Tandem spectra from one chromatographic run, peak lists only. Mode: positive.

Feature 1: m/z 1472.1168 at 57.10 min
MZ | 603.367 | 706.571 | 718.714 | 723.509 | 735.398 | 736.566 | 737.720 | 738.701 | 740.766 | 749.590 | 750.715 | 752.480 | 754.624 | 766.879 | 820.035 | 842.714 | 843.410 | 906.553 | 918.679 | 920.669 | 1426.173 | 1453.990
intensity | 121 | 266 | 551 | 204 | 731 | 999 | 455 | 300 | 158 | 84 | 946 | 179 | 964 | 230 | 93 | 115 | 95 | 226 | 201 | 261 | 245 | 216

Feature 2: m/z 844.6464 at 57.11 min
MZ | 183.982 | 659.596 | 660.444 | 703.602 | 785.565 | 786.678 | 826.719
intensity | 123 | 999 | 53 | 114 | 60 | 98 | 77

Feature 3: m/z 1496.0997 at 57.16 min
MZ | 718.791 | 719.664 | 720.765 | 721.722 | 722.661 | 734.685 | 735.642 | 736.646 | 748.634 | 749.511 | 750.628 | 752.771 | 760.723 | 761.585 | 762.677 | 775.743 | 776.599 | 777.559 | 778.689 | 790.737 | 1436.077 | 1437.005
intensity | 152 | 343 | 449 | 210 | 175 | 436 | 694 | 302 | 921 | 150 | 164 | 127 | 480 | 999 | 614 | 481 | 303 | 519 | 195 | 113 | 101 | 298

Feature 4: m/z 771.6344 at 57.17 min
MZ | 184.028 | 184.868 | 628.430 | 629.611 | 630.558 | 712.596 | 753.721
intensity | 999 | 30 | 21 | 37 | 471 | 43 | 148

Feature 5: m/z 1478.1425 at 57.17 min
MZ | 718.599 | 719.631 | 720.657 | 732.590 | 734.652 | 744.688 | 758.685 | 759.699 | 760.664 | 774.622 | 901.751 | 943.755 | 1419.156
intensity | 851 | 32 | 23 | 105 | 91 | 119 | 36 | 61 | 999 | 162 | 35 | 73 | 61

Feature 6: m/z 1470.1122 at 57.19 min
MZ | 718.546 | 719.668 | 720.594 | 733.616 | 734.622 | 735.568 | 736.732 | 748.636 | 749.961 | 751.139 | 752.799 | 763.003 | 764.629 | 843.542 | 917.984 | 1189.916 | 1411.406
intensity | 179 | 69 | 230 | 54 | 203 | 999 | 311 | 93 | 263 | 317 | 201 | 48 | 52 | 68 | 169 | 76 | 220

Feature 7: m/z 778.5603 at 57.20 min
MZ | 184.057 | 385.282 | 386.285 | 387.274 | 388.214 | 389.303 | 390.279 | 391.316 | 392.314 | 393.297 | 394.276 | 416.338 | 637.550 | 760.590
intensity | 22 | 174 | 367 | 256 | 21 | 136 | 354 | 25 | 656 | 999 | 549 | 35 | 190 | 378

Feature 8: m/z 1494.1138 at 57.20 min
MZ | 718.580 | 719.629 | 720.677 | 732.703 | 733.699 | 734.623 | 748.703 | 760.579 | 774.093 | 774.732 | 775.623 | 776.629 | 788.756 | 789.662 | 790.741 | 902.836 | 917.751 | 943.630 | 958.824 | 959.683 | 1311.284 | 1435.174
intensity | 496 | 602 | 732 | 97 | 119 | 671 | 61 | 618 | 52 | 511 | 999 | 498 | 79 | 161 | 112 | 54 | 44 | 47 | 125 | 78 | 40 | 162

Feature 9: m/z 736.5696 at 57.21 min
MZ | 124.999 | 184.072 | 185.076 | 186.077 | 266.283 | 267.286
intensity | 72 | 999 | 259 | 108 | 36 | 41

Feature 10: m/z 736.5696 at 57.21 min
MZ | 184.031 | 185.001 | 185.988 | 267.313
intensity | 999 | 346 | 126 | 52

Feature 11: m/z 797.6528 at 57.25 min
MZ | 184.028 | 185.072 | 414.257 | 487.314 | 505.222 | 657.527 | 675.552 | 738.589 | 739.602 | 755.515 | 756.484 | 780.644
intensity | 710 | 120 | 56 | 25 | 52 | 215 | 105 | 20 | 26 | 999 | 36 | 102

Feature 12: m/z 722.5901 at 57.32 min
MZ | 124.999 | 184.072 | 185.076 | 186.076
intensity | 34 | 999 | 254 | 123

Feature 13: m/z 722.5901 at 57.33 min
MZ | 183.997 | 184.965 | 185.977
intensity | 999 | 335 | 164

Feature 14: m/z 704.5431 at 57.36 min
MZ | 183.995 | 313.249 | 314.216 | 315.313 | 339.250 | 340.241 | 341.264 | 364.252 | 365.246 | 366.219 | 390.233 | 391.241 | 392.260 | 535.479 | 685.567 | 686.558
intensity | 87 | 31 | 64 | 32 | 158 | 276 | 198 | 705 | 999 | 601 | 148 | 306 | 180 | 72 | 27 | 359

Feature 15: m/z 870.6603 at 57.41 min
MZ | 184.204 | 288.094 | 676.619 | 685.644 | 729.674 | 730.748 | 810.443 | 811.595 | 812.623 | 813.675 | 852.713
intensity | 84 | 47 | 26 | 630 | 332 | 31 | 39 | 217 | 999 | 24 | 30

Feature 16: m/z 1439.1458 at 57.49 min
MZ | 718.593 | 719.667 | 720.589 | 721.600 | 722.619 | 733.578 | 734.634 | 903.670 | 1381.097
intensity | 39 | 80 | 999 | 166 | 74 | 22 | 159 | 78 | 20

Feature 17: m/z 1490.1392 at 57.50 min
MZ | 504.384 | 588.771 | 718.801 | 719.679 | 720.687 | 722.377 | 744.645 | 745.602 | 746.620 | 758.667 | 759.663 | 760.668 | 770.717 | 771.707 | 772.682 | 870.618 | 901.757 | 927.621 | 928.940 | 929.782 | 953.483 | 1431.073
intensity | 41 | 23 | 73 | 37 | 295 | 32 | 909 | 925 | 999 | 137 | 138 | 152 | 215 | 91 | 43 | 26 | 34 | 126 | 128 | 66 | 71 | 48

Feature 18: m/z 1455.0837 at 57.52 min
MZ | 718.504 | 719.766 | 720.628 | 721.581 | 722.667 | 723.488 | 734.589 | 735.566 | 736.542 | 748.627 | 749.642 | 750.532 | 807.774 | 901.501 | 903.538 | 904.691 | 905.854 | 917.781 | 918.828 | 919.678 | 1397.117
intensity | 27 | 39 | 486 | 999 | 536 | 32 | 404 | 716 | 464 | 57 | 123 | 53 | 35 | 41 | 28 | 24 | 32 | 81 | 119 | 73 | 111

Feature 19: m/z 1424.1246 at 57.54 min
MZ | 594.120 | 690.509 | 703.695 | 704.517 | 705.851 | 706.610 | 718.610 | 719.557 | 720.560 | 721.613 | 732.522 | 734.600 | 809.701 | 824.724 | 901.749 | 902.590 | 903.633 | 904.730 | 1365.012 | 1406.165
intensity | 109 | 182 | 183 | 367 | 307 | 999 | 852 | 150 | 902 | 420 | 258 | 135 | 59 | 72 | 143 | 54 | 39 | 137 | 101 | 153

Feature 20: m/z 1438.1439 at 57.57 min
MZ | 718.546 | 719.681 | 720.564 | 721.229 | 732.575 | 734.601 | 901.636 | 903.583 | 1379.099
intensity | 636 | 103 | 999 | 40 | 95 | 117 | 77 | 42 | 36

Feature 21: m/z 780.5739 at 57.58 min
MZ | 183.988 | 364.253 | 365.259 | 366.240 | 387.342 | 388.301 | 389.306 | 390.288 | 391.277 | 392.259 | 393.281 | 394.303 | 395.269 | 415.309 | 416.352 | 417.369 | 638.603 | 639.620 | 721.607 | 762.606
intensity | 47 | 142 | 184 | 88 | 26 | 32 | 146 | 833 | 999 | 445 | 75 | 68 | 48 | 39 | 106 | 92 | 52 | 997 | 27 | 345

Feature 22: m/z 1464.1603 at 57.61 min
MZ | 718.539 | 719.709 | 720.570 | 732.613 | 734.602 | 744.554 | 745.627 | 746.577 | 758.682 | 760.701 | 901.663 | 903.743 | 927.728 | 1405.120
intensity | 220 | 69 | 999 | 44 | 140 | 734 | 77 | 335 | 114 | 28 | 23 | 37 | 108 | 88

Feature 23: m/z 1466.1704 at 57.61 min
MZ | 718.587 | 719.613 | 720.588 | 721.567 | 722.613 | 732.676 | 734.613 | 744.611 | 745.627 | 746.595 | 747.666 | 748.608 | 758.695 | 759.559 | 760.621 | 903.633 | 904.707 | 928.670 | 929.624 | 1407.075
intensity | 62 | 62 | 999 | 334 | 165 | 21 | 150 | 83 | 184 | 985 | 122 | 94 | 21 | 41 | 156 | 70 | 21 | 26 | 87 | 94

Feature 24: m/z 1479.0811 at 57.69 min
MZ | 718.659 | 720.515 | 721.606 | 734.593 | 735.688 | 736.622 | 744.762 | 745.645 | 746.607 | 747.651 | 748.571 | 749.320 | 759.802 | 760.582 | 761.560 | 762.592 | 774.564 | 903.675 | 917.558 | 929.634 | 943.798 | 1421.122
intensity | 67 | 999 | 164 | 450 | 77 | 27 | 33 | 82 | 646 | 22 | 76 | 24 | 158 | 565 | 58 | 43 | 77 | 110 | 85 | 34 | 75 | 92

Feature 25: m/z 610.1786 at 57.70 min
MZ | 149.044 | 167.054 | 221.083 | 225.041 | 239.093 | 268.976 | 281.050 | 285.008 | 299.060 | 344.974 | 355.068 | 373.078 | 400.982 | 415.035 | 418.993
intensity | 183 | 70 | 281 | 29 | 186 | 21 | 119 | 403 | 263 | 72 | 999 | 23 | 107 | 96 | 104

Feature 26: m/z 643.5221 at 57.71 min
MZ | 287.203 | 311.324 | 312.243 | 313.307 | 314.245 | 315.292 | 337.274 | 339.244 | 361.294 | 363.354 | 491.477 | 517.456 | 531.522 | 533.485 | 545.528 | 551.497 | 559.406 | 569.498 | 587.496 | 607.582 | 625.555 | 626.401
intensity | 56 | 47 | 42 | 69 | 55 | 55 | 40 | 68 | 39 | 48 | 41 | 51 | 80 | 65 | 69 | 251 | 70 | 108 | 44 | 46 | 999 | 47

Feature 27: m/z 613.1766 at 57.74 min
MZ | 149.044 | 221.083 | 222.083 | 223.079 | 239.093 | 240.095 | 282.050 | 285.008 | 286.008 | 287.005 | 288.005 | 299.060 | 300.060 | 301.057 | 302.057 | 355.068 | 356.069 | 357.065 | 358.066 | 403.980 | 418.033 | 421.989
intensity | 262 | 286 | 201 | 167 | 182 | 137 | 128 | 259 | 309 | 275 | 159 | 190 | 206 | 194 | 139 | 421 | 851 | 958 | 999 | 134 | 143 | 146

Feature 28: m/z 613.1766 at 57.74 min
MZ | 221.055 | 222.129 | 223.067 | 224.139 | 267.925 | 281.073 | 281.987 | 283.078 | 283.966 | 355.057 | 356.050 | 357.059 | 358.045 | 358.968 | 371.019 | 372.093 | 373.066 | 374.108 | 580.186 | 596.046
intensity | 38 | 36 | 23 | 20 | 29 | 56 | 36 | 44 | 29 | 301 | 722 | 999 | 971 | 33 | 25 | 43 | 36 | 56 | 142 | 64

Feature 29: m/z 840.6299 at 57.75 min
MZ | 184.024 | 184.992 | 186.025 | 655.556 | 781.582
intensity | 999 | 276 | 90 | 220 | 23

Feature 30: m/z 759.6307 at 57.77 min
MZ | 184.012 | 185.003 | 742.601
intensity | 999 | 129 | 157

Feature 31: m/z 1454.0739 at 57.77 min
MZ | 718.505 | 719.835 | 720.696 | 721.557 | 722.711 | 733.754 | 734.566 | 735.619 | 736.652 | 748.641 | 903.356 | 917.599 | 1395.086
intensity | 36 | 74 | 999 | 35 | 31 | 95 | 735 | 84 | 28 | 150 | 21 | 71 | 60

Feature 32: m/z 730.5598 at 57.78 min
MZ | 184.112 | 339.295 | 340.302 | 341.282 | 364.271 | 365.270 | 366.283 | 367.351 | 390.282 | 391.297 | 392.294 | 561.623 | 589.594 | 712.585
intensity | 45 | 128 | 212 | 135 | 77 | 99 | 74 | 27 | 560 | 999 | 594 | 31 | 28 | 312

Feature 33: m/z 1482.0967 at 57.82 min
MZ | 719.622 | 720.614 | 721.593 | 722.577 | 723.660 | 734.529 | 735.600 | 736.543 | 746.698 | 747.635 | 748.559 | 749.640 | 759.453 | 760.642 | 761.633 | 762.563 | 776.592 | 904.775 | 905.721 | 906.788 | 945.679 | 1423.091
intensity | 71 | 999 | 386 | 326 | 153 | 281 | 299 | 184 | 237 | 359 | 458 | 108 | 67 | 194 | 273 | 815 | 193 | 168 | 186 | 74 | 110 | 138

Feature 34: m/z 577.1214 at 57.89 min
MZ | 221.069 | 264.252 | 265.236 | 281.056 | 299.043 | 312.284 | 336.282 | 355.018 | 359.427 | 415.050 | 489.091 | 558.555 | 559.649
intensity | 163 | 132 | 78 | 70 | 22 | 48 | 21 | 222 | 21 | 101 | 146 | 999 | 454

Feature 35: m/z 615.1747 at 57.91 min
MZ | 221.178 | 222.103 | 223.024 | 223.986 | 269.052 | 282.138 | 283.031 | 284.123 | 286.049 | 355.086 | 356.129 | 356.997 | 358.021 | 359.034 | 360.011 | 360.791 | 374.105 | 375.067 | 376.006 | 582.215 | 596.814 | 598.003
intensity | 31 | 27 | 33 | 50 | 23 | 38 | 61 | 45 | 24 | 63 | 285 | 642 | 999 | 647 | 465 | 30 | 33 | 69 | 39 | 91 | 29 | 124

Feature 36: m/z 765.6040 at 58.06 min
MZ | 124.999 | 184.072 | 185.076 | 186.076 | 187.080
intensity | 45 | 999 | 347 | 241 | 32

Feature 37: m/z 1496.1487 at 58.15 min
MZ | 732.604 | 733.608 | 734.586 | 735.455 | 748.635 | 762.581 | 763.580 | 764.609 | 776.677 | 819.702 | 917.662 | 945.682 | 1437.104
intensity | 43 | 95 | 999 | 25 | 166 | 961 | 79 | 40 | 144 | 21 | 48 | 68 | 75

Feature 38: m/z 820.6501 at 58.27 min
MZ | 184.014 | 524.229 | 552.418 | 580.378 | 635.722 | 637.606 | 678.007 | 679.546 | 760.689 | 761.541 | 762.687 | 776.869 | 777.534 | 786.662 | 802.723
intensity | 999 | 23 | 43 | 31 | 64 | 28 | 54 | 625 | 31 | 247 | 781 | 21 | 222 | 32 | 270

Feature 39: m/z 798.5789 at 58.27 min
MZ | 184.072 | 185.076 | 186.077 | 656.564 | 657.568
intensity | 999 | 112 | 35 | 31 | 268

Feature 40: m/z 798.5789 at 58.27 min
MZ | 183.985 | 655.591 | 656.648 | 657.552 | 658.289
intensity | 126 | 67 | 131 | 999 | 51

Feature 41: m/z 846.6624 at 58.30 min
MZ | 184.062 | 464.399 | 478.654 | 480.432 | 562.213 | 568.380 | 619.645 | 621.687 | 660.641 | 661.721 | 662.697 | 670.601 | 677.766 | 687.442 | 705.696 | 706.405 | 786.671 | 787.704 | 788.636 | 810.800 | 828.684 | 829.509
intensity | 312 | 48 | 55 | 35 | 55 | 58 | 34 | 37 | 57 | 513 | 35 | 36 | 29 | 41 | 836 | 27 | 202 | 183 | 999 | 34 | 240 | 32

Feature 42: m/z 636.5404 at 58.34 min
MZ | 269.236 | 287.219 | 288.246 | 289.229 | 313.232 | 314.229 | 315.220 | 361.351 | 362.312 | 363.255 | 601.555 | 618.448 | 619.484
intensity | 25 | 51 | 76 | 38 | 258 | 465 | 219 | 35 | 59 | 36 | 176 | 53 | 999

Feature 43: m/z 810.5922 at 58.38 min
MZ | 184.019 | 627.599 | 751.501 | 752.426
intensity | 127 | 168 | 999 | 56

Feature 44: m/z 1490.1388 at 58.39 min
MZ | 679.601 | 705.611 | 718.629 | 731.736 | 732.638 | 746.767 | 748.874 | 758.779 | 762.314 | 770.589 | 772.755 | 784.716 | 786.825 | 788.704 | 802.588 | 861.664 | 883.787 | 901.710 | 910.732 | 929.535 | 972.710 | 1210.147
intensity | 266 | 137 | 559 | 117 | 200 | 999 | 151 | 180 | 107 | 347 | 933 | 79 | 380 | 220 | 118 | 155 | 132 | 140 | 49 | 46 | 164 | 53

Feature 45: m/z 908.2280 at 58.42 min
MZ | 149.044 | 156.990 | 167.055 | 184.073 | 204.923 | 223.062 | 225.041 | 266.998 | 281.049 | 285.008 | 299.060 | 302.230 | 317.684 | 341.016 | 355.068 | 359.026 | 429.086 | 563.610 | 622.187 | 798.770 | 865.250
intensity | 112 | 21 | 57 | 106 | 29 | 169 | 124 | 24 | 247 | 505 | 349 | 24 | 23 | 205 | 999 | 475 | 110 | 24 | 25 | 31 | 26

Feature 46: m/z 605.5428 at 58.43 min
MZ | 135.015 | 137.130 | 149.036 | 151.067 | 153.055 | 163.084 | 165.113 | 247.251 | 249.173 | 264.190 | 265.190 | 265.993 | 267.194 | 293.245 | 321.187 | 323.257 | 325.291 | 531.496 | 549.548 | 586.674 | 587.648 | 605.540
intensity | 47 | 25 | 36 | 39 | 22 | 22 | 27 | 111 | 45 | 19 | 584 | 16 | 217 | 38 | 120 | 22 | 18 | 100 | 26 | 24 | 34 | 999

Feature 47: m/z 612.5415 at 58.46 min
MZ | 263.243 | 264.294 | 313.262 | 314.233 | 315.221 | 332.315 | 333.351 | 337.346 | 338.233 | 339.246 | 340.178 | 355.039 | 356.079 | 357.125 | 373.216 | 576.395 | 577.512 | 579.213 | 595.456
intensity | 21 | 76 | 306 | 531 | 351 | 27 | 22 | 160 | 280 | 220 | 24 | 179 | 103 | 275 | 22 | 42 | 999 | 27 | 526

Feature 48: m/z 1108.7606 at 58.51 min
MZ | 586.736 | 604.568 | 622.624 | 766.733 | 784.609 | 928.789 | 946.771 | 1090.763
intensity | 28 | 402 | 66 | 58 | 43 | 117 | 130 | 999

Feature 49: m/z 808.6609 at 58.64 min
MZ | 124.999 | 146.981 | 184.072 | 185.075 | 603.525 | 624.565 | 625.569 | 749.562
intensity | 38 | 133 | 999 | 26 | 21 | 56 | 440 | 93

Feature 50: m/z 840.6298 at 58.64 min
MZ | 183.981 | 184.988 | 185.984 | 655.565 | 699.614 | 781.735 | 822.585
intensity | 999 | 246 | 97 | 632 | 116 | 36 | 20

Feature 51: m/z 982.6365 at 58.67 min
MZ | 305.221 | 342.171 | 353.033 | 355.168 | 372.210 | 376.413 | 590.606 | 605.673 | 608.247 | 630.556 | 635.653 | 669.604 | 708.487 | 733.217 | 788.628 | 792.746 | 893.698 | 901.457 | 920.623 | 937.039 | 949.167 | 964.450
intensity | 36 | 38 | 52 | 43 | 39 | 81 | 47 | 42 | 72 | 92 | 57 | 63 | 63 | 65 | 999 | 76 | 42 | 82 | 56 | 35 | 58 | 240

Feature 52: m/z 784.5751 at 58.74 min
MZ | 184.013 | 601.532 | 643.575 | 724.848 | 725.529 | 726.165 | 741.570
intensity | 81 | 164 | 112 | 58 | 999 | 36 | 21

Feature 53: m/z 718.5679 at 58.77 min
MZ | 183.998 | 364.282 | 365.258 | 366.256 | 378.292 | 379.280 | 380.242 | 478.388 | 480.504 | 577.611 | 700.581
intensity | 999 | 30 | 45 | 25 | 47 | 73 | 42 | 106 | 24 | 144 | 35

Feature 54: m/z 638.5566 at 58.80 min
MZ | 337.213 | 338.208 | 339.226 | 340.245 | 341.257 | 602.557 | 603.508 | 604.355 | 620.733 | 621.540
intensity | 68 | 155 | 187 | 166 | 125 | 32 | 904 | 22 | 75 | 999

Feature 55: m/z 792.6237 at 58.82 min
MZ | 124.999 | 184.072 | 185.076 | 186.076 | 187.080
intensity | 29 | 999 | 305 | 317 | 61

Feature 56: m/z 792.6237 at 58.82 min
MZ | 183.971 | 184.925 | 186.013 | 187.031 | 264.237 | 378.263 | 386.306 | 387.241 | 389.388 | 404.350 | 406.294 | 407.297 | 408.383 | 611.688 | 612.621 | 630.692 | 637.649 | 651.543 | 733.525 | 749.474 | 762.696 | 774.568
intensity | 999 | 370 | 398 | 89 | 28 | 75 | 29 | 44 | 32 | 147 | 163 | 112 | 81 | 45 | 108 | 26 | 41 | 660 | 100 | 127 | 34 | 167

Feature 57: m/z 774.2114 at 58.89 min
MZ | 124.999 | 184.072 | 185.075 | 237.078 | 650.581
intensity | 33 | 999 | 117 | 178 | 37

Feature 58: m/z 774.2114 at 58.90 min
MZ | 184.002 | 184.993 | 206.997 | 236.986 | 266.923 | 311.024 | 355.094 | 371.082 | 385.045 | 429.060 | 459.127 | 503.125 | 605.612 | 631.546 | 632.567 | 633.585 | 650.588 | 731.477
intensity | 972 | 139 | 67 | 999 | 39 | 173 | 134 | 241 | 65 | 82 | 74 | 51 | 54 | 58 | 751 | 166 | 302 | 53

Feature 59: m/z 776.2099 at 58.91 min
MZ | 120.965 | 124.999 | 146.980 | 184.072 | 185.076 | 186.076 | 223.062 | 237.078 | 238.078 | 239.074 | 651.573 | 690.527
intensity | 50 | 72 | 31 | 999 | 126 | 52 | 40 | 734 | 134 | 182 | 36 | 20

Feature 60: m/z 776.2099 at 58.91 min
MZ | 184.007 | 207.069 | 237.023 | 237.996 | 239.022 | 311.060 | 313.047 | 355.115 | 356.002 | 356.993 | 371.170 | 372.029 | 373.054 | 385.239 | 390.251 | 392.277 | 431.142 | 634.622 | 651.600 | 652.612 | 733.553 | 758.555
intensity | 350 | 86 | 980 | 408 | 353 | 107 | 94 | 108 | 76 | 100 | 136 | 87 | 166 | 422 | 78 | 999 | 78 | 101 | 314 | 84 | 201 | 214

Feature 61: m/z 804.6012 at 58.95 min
MZ | 183.994 | 294.246 | 392.249 | 393.108 | 413.273 | 418.274 | 446.266 | 605.500 | 619.664 | 663.549 | 744.589 | 745.539 | 746.597 | 786.562
intensity | 90 | 32 | 999 | 20 | 411 | 53 | 42 | 23 | 32 | 89 | 20 | 27 | 27 | 226

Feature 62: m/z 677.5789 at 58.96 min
MZ | 184.019 | 261.110 | 364.354 | 365.220 | 378.304 | 379.247 | 380.238 | 381.226 | 382.279 | 600.454 | 642.564 | 659.688 | 660.529
intensity | 34 | 29 | 48 | 41 | 21 | 172 | 205 | 30 | 29 | 269 | 71 | 44 | 999

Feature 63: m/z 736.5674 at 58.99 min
MZ | 124.999 | 184.072 | 185.076 | 186.076 | 266.283 | 294.314
intensity | 39 | 999 | 239 | 108 | 39 | 120

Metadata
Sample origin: Mus musculus
Preparation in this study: Modified Folch chloroform-methanol-water extraction; lipid layer in methanol; nanoUPLC HSS T3 column, 90 min gradient; Velos Orbitrap, HCD and CID, positive mode.
Strain: C57BL/6J
Material: lung
Method: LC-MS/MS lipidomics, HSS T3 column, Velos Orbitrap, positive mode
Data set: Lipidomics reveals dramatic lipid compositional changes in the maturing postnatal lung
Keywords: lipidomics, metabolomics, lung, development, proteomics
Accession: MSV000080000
